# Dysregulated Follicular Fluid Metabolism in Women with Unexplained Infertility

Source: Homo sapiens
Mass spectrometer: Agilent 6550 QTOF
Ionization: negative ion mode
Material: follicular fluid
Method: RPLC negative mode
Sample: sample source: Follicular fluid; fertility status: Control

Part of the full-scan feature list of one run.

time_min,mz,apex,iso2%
0.61,132.8812,2.1e3,-
0.61,160.9148,7.4e2,-
0.61,268.9112,5.8e2,-
0.61,170.9842,4.2e2,-
0.63,174.9170,9.0e2,-
0.63,220.9251,5.3e2,-
0.63,258.8167,4.7e2,-
0.63,173.8371,4.1e2,-
0.65,234.9301,7.1e2,-
0.65,194.9266,5.7e2,-
0.65,135.8937,5.1e2,-
0.65,272.9023,3.9e2,-
0.68,262.7765,4.9e2,-
0.68,252.9403,3.3e2,-
0.72,174.9199,1.2e3,-
0.72,204.9872,3.8e2,-
0.73,218.9285,7.0e2,-
0.73,198.9514,5.2e2,-
0.73,164.9250,5.0e2,-
0.73,332.9133,4.0e2,-
0.75,270.9056,8.1e2,-
0.75,165.8349,4.7e2,-
0.75,163.0006,4.6e2,-
0.75,115.9192,4.5e2,-
0.75,170.9880,3.9e2,-
0.77,208.9006,1.1e3,-
0.77,218.9293,4.8e2,-
0.78,254.9369,5.0e2,-
0.78,168.8489,3.8e2,-
0.80,170.9437,5.2e2,-
0.80,182.9524,4.0e2,-
0.80,130.9896,3.5e2,-
0.82,170.8324,9.0e2,-
0.82,122.8929,4.9e2,-
0.82,216.9874,4.0e2,-
0.82,264.7794,3.8e2,-
0.83,180.9874,5.8e2,-
0.83,261.8109,4.1e2,-
0.87,156.9536,1.2e3,-
0.87,192.9295,9.2e2,-
